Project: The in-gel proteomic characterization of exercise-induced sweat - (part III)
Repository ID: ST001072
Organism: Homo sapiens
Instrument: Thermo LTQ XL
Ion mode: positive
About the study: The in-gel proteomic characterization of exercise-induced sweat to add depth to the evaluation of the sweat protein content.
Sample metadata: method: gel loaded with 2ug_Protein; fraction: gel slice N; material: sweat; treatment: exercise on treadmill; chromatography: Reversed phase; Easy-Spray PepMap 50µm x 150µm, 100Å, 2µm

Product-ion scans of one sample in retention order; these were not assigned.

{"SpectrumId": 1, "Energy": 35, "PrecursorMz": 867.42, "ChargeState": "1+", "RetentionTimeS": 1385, "x": [257.41,258.22,275.06,278.37,388.31,391.17,428.05,430.05,445.07,446.31,447.13,463.13,480.22,502.16,530.41,548.35,558.33,565.38,575.48,576.36,593.38,648.39,665.56,686.44,703.54,704.55,720.52,721.44,753.03,768.64,805.48,832.43,847.07,848.72,849.58,850.53], "rel": [31,72,26,50,80,52,37,28,257,44,214,25,93,60,24,78,24,45,48,177,245,73,1000,43,69,134,26,32,26,36,24,54,38,117,159,159]}

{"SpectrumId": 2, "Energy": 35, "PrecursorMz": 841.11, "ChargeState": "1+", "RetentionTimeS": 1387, "x": [487.15,611.08,629.66,630.38,631.00,632.09,708.01,713.13,725.12,726.13,726.97,742.41,743.10,745.61,776.38,778.31,780.59,781.38,782.30,791.70,794.15,795.03,796.14,796.82,797.69,803.60,804.83,808.22,810.55,818.68,819.74,821.02,822.67,823.44,824.28,825.16], "rel": [165,231,227,253,414,152,243,119,480,133,394,395,205,154,154,166,123,281,154,267,177,247,256,199,271,115,438,114,292,399,161,426,1000,716,332,113]}

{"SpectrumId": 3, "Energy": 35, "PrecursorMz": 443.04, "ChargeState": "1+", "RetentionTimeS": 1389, "x": [156.05,178.10,200.05,231.98,234.11,264.96,265.98,323.07,334.09,336.13,384.06,424.14,425.34,426.10], "rel": [60,27,336,92,33,275,1000,155,33,117,25,25,156,446]}

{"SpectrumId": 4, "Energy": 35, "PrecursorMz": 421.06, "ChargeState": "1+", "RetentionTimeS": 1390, "x": [178.14,210.01,402.95,403.99], "rel": [21,1000,101,339]}

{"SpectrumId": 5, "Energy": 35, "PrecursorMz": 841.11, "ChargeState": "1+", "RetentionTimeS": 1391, "x": [445.13,527.18,595.60,611.09,622.59,626.77,629.86,630.77,631.62,660.56,669.14,708.27,718.97,724.90,726.19,727.03,742.30,743.33,746.74,750.17,752.13,773.12,779.19,796.08,797.31,798.17,804.72,805.42,806.32,809.95,820.61,821.36,822.39,823.14,824.24,824.97], "rel": [119,148,125,107,94,93,94,371,112,104,121,429,107,344,430,244,533,196,126,106,136,149,90,96,167,111,347,139,191,97,208,248,815,1000,316,94]}

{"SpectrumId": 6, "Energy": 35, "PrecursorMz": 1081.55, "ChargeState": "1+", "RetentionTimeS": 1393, "x": [388.39,502.29,562.21,576.30,593.15,631.39,641.36,648.56,658.57,659.34,665.45,676.28,677.51,694.40,743.89,754.19,762.73,772.07,772.70,780.59,789.47,790.47,804.41,807.43,867.53,882.61,899.75,900.65,917.38,918.51,935.40,1037.67,1046.57,1062.68,1063.70,1064.80], "rel": [115,313,79,136,141,86,77,120,134,161,1000,259,227,148,77,108,76,149,255,225,511,191,85,354,514,77,132,152,247,253,128,546,135,93,562,501]}

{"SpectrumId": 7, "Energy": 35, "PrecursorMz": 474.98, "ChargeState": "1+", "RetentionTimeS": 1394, "x": [264.02,265.39,266.02,295.87,296.91,297.91,338.88,355.99,366.08,398.98,429.79,430.90,438.94,456.41,457.25,458.04], "rel": [46,27,175,184,58,117,50,29,25,25,121,30,45,77,312,1000]}

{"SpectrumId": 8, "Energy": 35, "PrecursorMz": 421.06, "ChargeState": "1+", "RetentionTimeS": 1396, "x": [178.07,210.02,403.21,404.05], "rel": [23,1000,123,293]}

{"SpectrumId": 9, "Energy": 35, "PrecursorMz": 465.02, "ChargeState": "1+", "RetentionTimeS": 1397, "x": [255.90,359.22,445.04,446.32,447.14,448.17,455.50], "rel": [29,62,1000,147,719,197,32]}

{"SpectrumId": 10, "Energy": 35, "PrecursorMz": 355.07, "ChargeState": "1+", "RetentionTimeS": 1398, "x": [267.03,284.86,336.54,337.18,338.16,339.11], "rel": [1000,164,36,71,27,41]}

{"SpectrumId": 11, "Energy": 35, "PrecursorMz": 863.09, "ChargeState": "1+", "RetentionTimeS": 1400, "x": [428.41,472.87,515.42,531.46,579.04,586.59,634.43,638.66,650.82,652.71,707.66,716.47,717.55,726.26,734.39,742.43,748.13,749.17,764.16,765.19,772.04,798.82,802.67,808.85,817.41,818.24,826.42,828.40,830.58,831.73,842.26,843.25,844.37,845.21,846.23,850.85], "rel": [66,95,61,60,78,90,59,63,101,145,66,157,69,105,160,61,168,218,384,157,105,86,141,73,97,69,110,114,80,270,90,152,779,1000,143,66]}

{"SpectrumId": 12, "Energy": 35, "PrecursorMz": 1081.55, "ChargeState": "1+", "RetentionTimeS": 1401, "x": [388.29,485.38,502.43,570.29,575.93,593.41,641.26,648.40,658.27,659.32,661.18,665.39,676.36,677.35,694.42,704.12,744.45,762.45,771.38,772.45,780.58,789.57,790.53,807.47,867.46,899.39,900.61,917.29,918.76,935.65,1037.52,1045.91,1046.65,1062.60,1063.56,1064.71], "rel": [117,157,148,122,133,307,107,147,143,176,129,1000,563,246,202,125,152,125,167,363,146,719,463,608,319,107,287,231,146,148,639,121,131,151,518,653]}

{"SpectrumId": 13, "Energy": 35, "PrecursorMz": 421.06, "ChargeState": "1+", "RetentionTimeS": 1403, "x": [178.07,210.01,402.53,403.33,404.11], "rel": [22,1000,27,105,309]}

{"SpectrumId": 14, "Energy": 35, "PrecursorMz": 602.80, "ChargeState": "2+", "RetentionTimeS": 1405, "x": [204.20,315.17,332.07,333.19,403.26,425.23,443.29,444.29,461.26,501.87,505.05,532.32,560.37,580.13,580.98,582.03,584.14,585.19,593.13,594.10,643.33,645.37,673.45,742.47,743.67,744.47,802.56,870.57,871.67,872.51,873.54,999.60,1000.53,1001.43,1002.62,1073.65], "rel": [186,343,208,346,172,177,257,329,1000,181,208,240,957,268,235,157,338,543,457,181,196,476,970,303,231,643,781,275,188,377,811,361,189,409,754,203]}

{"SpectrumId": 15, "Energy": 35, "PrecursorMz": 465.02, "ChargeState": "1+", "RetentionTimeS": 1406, "x": [256.08,348.03,359.27,429.10,445.13,446.32,447.14,448.09,455.57], "rel": [34,20,58,23,1000,141,775,182,20]}

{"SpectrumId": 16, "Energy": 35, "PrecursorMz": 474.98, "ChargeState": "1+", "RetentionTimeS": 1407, "x": [178.14,188.00,263.86,265.99,295.91,296.97,297.96,338.91,355.91,366.09,429.78,430.95,439.01,440.07,456.35,457.31,458.08], "rel": [25,22,50,221,220,108,102,70,41,25,194,30,56,30,94,415,1000]}

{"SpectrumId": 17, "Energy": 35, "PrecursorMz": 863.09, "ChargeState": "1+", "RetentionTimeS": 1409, "x": [427.92,579.17,620.95,634.36,652.07,688.60,717.41,728.19,734.80,735.62,748.29,749.23,764.33,765.24,773.02,788.70,799.13,800.87,802.55,808.16,810.91,813.81,818.82,827.17,828.12,829.29,832.21,834.50,836.70,841.55,842.25,842.86,843.76,844.69,845.45,846.32], "rel": [82,101,83,73,84,139,98,96,99,104,178,223,217,159,85,85,156,84,165,90,79,88,141,215,145,131,121,101,124,79,105,94,232,1000,585,378]}

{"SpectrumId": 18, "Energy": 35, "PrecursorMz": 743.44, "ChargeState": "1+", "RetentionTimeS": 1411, "x": [254.09,255.12,272.20,320.14,326.20,337.08,341.12,355.34,359.31,368.37,385.39,408.28,409.30,426.33,427.21,436.21,444.37,454.27,472.25,571.39,602.63,654.47,664.54,681.46,699.55,701.55,707.59,708.55,713.55,725.54,726.51], "rel": [45,227,142,178,25,137,38,32,26,50,63,32,42,32,30,153,26,115,81,53,41,33,60,64,529,24,45,44,87,1000,130]}

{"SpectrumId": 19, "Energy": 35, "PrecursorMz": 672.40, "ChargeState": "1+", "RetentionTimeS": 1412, "x": [212.10,254.48,255.21,270.25,272.14,288.10,355.09,368.30,383.31,385.41,437.39,454.28,455.37,472.43,571.48,593.54,610.44,611.41,619.53,628.51,630.44,636.49,637.49,638.48,642.53,654.50,655.49], "rel": [46,37,345,70,125,32,23,44,30,51,21,36,30,61,25,60,37,34,35,1000,22,24,66,27,70,327,155]}

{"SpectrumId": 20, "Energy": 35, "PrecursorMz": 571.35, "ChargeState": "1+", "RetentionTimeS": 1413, "x": [175.09,212.11,255.04,271.65,272.30,296.23,325.27,349.25,350.38,351.33,354.23,368.27,385.31,437.33,454.36,455.35,472.33,525.53,535.42,536.49,537.49,541.47,553.42,554.42], "rel": [72,152,859,53,227,36,28,21,23,49,115,176,87,27,68,24,55,22,84,33,40,163,1000,306]}

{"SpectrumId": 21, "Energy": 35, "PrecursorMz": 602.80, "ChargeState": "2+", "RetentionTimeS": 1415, "x": [204.12,315.21,333.28,443.28,444.26,461.41,502.07,505.05,530.21,560.43,571.23,572.27,579.84,580.75,584.15,585.16,592.82,593.47,594.09,643.40,644.56,645.43,673.43,742.36,743.35,744.43,779.35,802.51,870.54,871.48,872.62,873.60,999.56,1000.60,1001.60,1002.62], "rel": [188,391,231,285,349,321,306,294,200,530,204,455,274,489,427,1000,452,469,219,387,189,235,591,494,295,286,190,351,282,276,274,350,532,337,230,446]}

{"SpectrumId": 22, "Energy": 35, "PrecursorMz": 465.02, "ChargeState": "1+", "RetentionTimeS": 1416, "x": [255.55,256.20,332.04,348.04,359.25,389.09,427.99,429.04,434.33,435.32,442.59,443.33,445.05,446.29,447.07,448.02,455.62,456.30], "rel": [23,31,27,26,63,20,24,29,56,26,28,29,897,244,1000,300,104,39]}

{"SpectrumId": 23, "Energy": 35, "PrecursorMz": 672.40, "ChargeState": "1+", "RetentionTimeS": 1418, "x": [212.18,254.39,255.14,270.11,272.17,288.18,355.16,368.31,383.29,385.33,454.43,455.37,472.36,571.50,593.39,610.49,611.51,619.49,628.45,636.46,637.48,638.46,642.50,654.49,655.48], "rel": [46,37,369,84,128,31,27,43,34,50,37,25,57,27,71,46,30,27,1000,28,63,28,67,319,159]}

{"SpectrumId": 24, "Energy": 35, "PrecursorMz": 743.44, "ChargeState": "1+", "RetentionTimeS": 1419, "x": [254.23,255.14,272.19,320.23,326.05,337.10,341.29,355.16,359.38,368.35,385.31,391.19,408.28,409.30,426.34,427.23,436.16,444.32,454.28,472.33,571.43,654.45,664.50,681.49,699.64,701.55,707.61,708.58,713.54,725.52,726.47], "rel": [54,243,146,192,35,155,43,38,21,43,61,21,27,34,23,23,168,25,111,75,59,37,61,60,541,25,47,48,97,1000,146]}

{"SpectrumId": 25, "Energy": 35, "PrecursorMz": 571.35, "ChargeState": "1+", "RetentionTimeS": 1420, "x": [175.19,212.06,254.43,255.22,271.30,272.16,282.03,296.33,325.29,351.36,354.25,368.27,385.35,406.11,437.36,454.28,455.35,472.33,525.48,535.39,536.42,537.41,540.82,541.49,552.77,553.46,554.44], "rel": [58,157,83,810,32,279,26,25,30,53,115,197,94,21,26,77,21,59,23,79,51,39,21,193,70,1000,303]}

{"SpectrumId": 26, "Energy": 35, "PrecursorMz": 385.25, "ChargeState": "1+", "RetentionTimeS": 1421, "x": [116.00,130.12,157.09,158.14,175.13,212.17,254.29,255.22,264.18,267.02,271.26,272.25,282.21,298.19,306.30,323.25,325.19,332.33,340.90,349.23,350.19,351.21,366.65,367.33,368.35], "rel": [28,25,35,68,950,22,21,20,38,20,28,53,44,64,31,109,32,157,68,1000,58,39,76,380,199]}

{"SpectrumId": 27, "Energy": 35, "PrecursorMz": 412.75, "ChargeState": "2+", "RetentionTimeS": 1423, "x": [272.18,306.30,312.06,325.18,326.66,327.71,328.35,353.19,363.32,382.02,385.34,391.31,391.99,394.07,395.08,396.91,398.02,402.87,403.91,472.38,571.45,611.48], "rel": [50,69,20,72,46,1000,46,72,216,25,26,252,26,57,40,146,26,66,71,229,25,23]}

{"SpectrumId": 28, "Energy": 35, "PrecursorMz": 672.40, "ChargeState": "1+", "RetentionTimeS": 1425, "x": [212.09,254.44,255.13,270.15,272.15,288.15,355.18,368.31,383.18,385.32,454.41,455.35,472.31,571.48,593.48,610.51,611.50,619.53,628.42,630.49,636.48,637.53,638.46,642.49,654.49,655.47], "rel": [52,32,348,74,133,39,22,42,40,54,31,23,63,31,55,44,32,34,1000,22,29,68,26,62,331,141]}

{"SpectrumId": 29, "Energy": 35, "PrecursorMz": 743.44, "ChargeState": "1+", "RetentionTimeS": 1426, "x": [254.06,255.10,272.23,320.14,326.20,337.09,341.26,355.35,359.20,368.36,385.38,408.22,409.22,426.16,427.25,436.12,444.26,454.28,472.31,571.54,654.46,663.88,664.54,681.52,698.99,699.60,701.45,707.57,708.64,713.49,725.47,726.47], "rel": [43,225,141,183,28,148,39,37,28,37,69,27,33,34,22,161,22,118,83,52,31,21,45,63,26,486,24,54,42,94,1000,140]}

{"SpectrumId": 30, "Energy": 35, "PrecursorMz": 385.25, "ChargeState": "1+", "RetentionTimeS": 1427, "x": [130.06,156.97,158.03,175.08,212.16,255.15,264.22,271.25,272.23,282.23,298.26,306.17,323.34,325.23,332.24,333.17,341.01,349.26,350.31,351.24,357.26,362.23,365.08,367.15,368.27,385.04], "rel": [27,36,64,907,23,26,30,23,32,31,47,23,116,24,124,27,84,1000,62,37,22,30,30,447,189,38]}

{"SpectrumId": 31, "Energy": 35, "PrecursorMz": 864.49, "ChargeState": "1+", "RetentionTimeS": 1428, "x": [410.34,664.48,690.44,708.49,760.63,786.55,802.56,803.75,804.65,820.61,822.56,828.51,834.67,846.56,847.59], "rel": [29,42,36,638,30,23,83,83,427,311,28,61,45,1000,70]}

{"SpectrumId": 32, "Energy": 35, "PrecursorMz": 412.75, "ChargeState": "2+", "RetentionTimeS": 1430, "x": [272.22,298.34,306.33,325.23,326.92,327.75,347.77,348.37,353.12,354.16,363.22,383.28,385.39,391.35,394.24,395.16,396.94,397.90,402.97,403.81,458.30,472.34,577.36,611.49,725.66], "rel": [44,60,73,58,98,1000,62,26,68,21,186,20,30,238,94,53,153,29,141,62,21,210,33,25,23]}

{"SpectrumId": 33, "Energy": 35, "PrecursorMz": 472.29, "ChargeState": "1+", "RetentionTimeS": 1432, "x": [140.15,158.02,175.09,210.08,212.18,227.11,230.12,254.34,255.17,272.23,280.14,324.14,385.26,393.34,430.35,436.29,437.30,442.43,454.40,455.39,463.13], "rel": [74,96,205,21,140,40,27,144,1000,419,69,24,28,26,22,42,37,168,199,77,23]}

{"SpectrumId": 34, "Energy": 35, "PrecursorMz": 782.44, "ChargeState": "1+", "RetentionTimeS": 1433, "x": [289.19,298.27,324.25,341.26,353.11,367.13,377.21,388.24,395.27,397.33,412.24,440.31,448.29,459.40,466.31,468.40,476.23,494.34,520.35,537.40,539.35,547.34,565.44,570.35,588.43,608.39,618.41,636.39,654.39,685.50,746.54,764.49], "rel": [28,56,241,25,31,43,30,42,343,28,35,23,20,118,385,22,37,702,27,247,35,69,659,38,101,241,69,855,997,155,28,1000]}

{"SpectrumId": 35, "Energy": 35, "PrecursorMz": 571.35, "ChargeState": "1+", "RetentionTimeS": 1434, "x": [175.09,212.11,254.33,255.17,271.35,272.19,282.03,289.22,296.16,351.30,353.07,354.25,368.20,385.35,430.59,437.38,439.16,439.97,454.44,455.38,465.23,472.32,525.55,535.37,536.43,537.36,541.47,552.59,553.50,554.48,561.59,562.63], "rel": [58,141,59,676,25,219,38,43,28,49,36,106,161,67,21,29,159,81,64,27,22,49,24,64,53,34,176,164,892,276,1000,115]}

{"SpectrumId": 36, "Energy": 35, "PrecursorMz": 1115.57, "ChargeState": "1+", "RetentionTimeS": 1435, "x": [324.20,395.25,459.41,466.26,494.30,537.37,563.21,565.38,608.41,634.31,636.40,641.45,654.58,685.48,705.34,707.52,710.36,712.56,728.43,764.62,781.40,782.58,783.64,809.57,827.59,835.58,853.49,880.45,898.45,951.44,969.54,1097.63], "rel": [21,45,37,42,65,27,26,99,20,28,102,36,31,43,31,96,56,20,23,29,36,262,28,33,63,36,1000,34,66,31,64,60]}

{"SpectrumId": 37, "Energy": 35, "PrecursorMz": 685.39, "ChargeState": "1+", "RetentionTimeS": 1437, "x": [227.15,242.11,280.16,285.29,289.26,298.24,308.18,313.18,315.18,351.16,353.27,369.25,379.13,388.23,395.23,397.21,422.19,423.23,424.24,440.29,450.31,459.31,468.30,493.72,494.39,503.34,511.36,521.35,539.35,557.31,588.51,598.44,606.46,649.46,666.76,667.43], "rel": [231,39,38,37,288,672,32,68,69,157,40,375,154,174,32,433,83,127,46,720,195,803,542,56,126,40,323,226,1000,217,38,57,42,208,62,374]}

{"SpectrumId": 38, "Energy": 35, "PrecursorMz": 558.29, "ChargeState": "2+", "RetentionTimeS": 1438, "x": [217.09,235.16,263.10,289.23,316.10,334.07,343.33,385.18,388.34,391.78,392.43,413.02,427.32,431.30,459.29,540.54,549.35,550.14,685.47,686.53,782.53,783.49,809.48,827.47,853.55,854.61,880.46,951.60,968.61,969.63], "rel": [86,49,318,76,26,219,20,81,24,677,25,71,383,46,22,151,448,21,454,20,1000,47,50,38,500,24,22,30,32,34]}

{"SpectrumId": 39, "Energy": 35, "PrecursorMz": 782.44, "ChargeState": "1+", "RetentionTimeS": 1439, "x": [289.34,296.23,298.13,306.26,324.17,353.10,367.33,369.29,377.33,379.22,388.38,395.25,397.27,412.42,448.41,459.42,466.33,468.30,476.29,494.35,520.37,537.38,539.33,547.38,565.35,570.44,588.52,591.45,608.51,618.43,636.36,654.44,685.48,746.46,764.50], "rel": [26,21,50,21,248,30,53,26,25,21,39,322,22,39,20,121,412,24,37,675,23,257,36,65,642,43,92,21,230,68,828,962,141,27,1000]}

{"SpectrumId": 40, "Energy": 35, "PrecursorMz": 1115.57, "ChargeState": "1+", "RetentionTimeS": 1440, "x": [395.26,459.34,466.32,494.22,537.43,563.28,565.47,608.43,634.36,636.41,641.40,654.42,685.54,705.51,707.44,710.42,712.43,728.39,764.48,781.42,782.54,783.59,799.43,809.49,827.53,835.53,853.50,880.59,898.43,951.71,969.43,1097.66], "rel": [40,35,40,81,29,25,107,24,28,96,35,28,38,21,103,56,27,21,34,35,278,29,22,30,66,33,1000,36,65,22,81,58]}
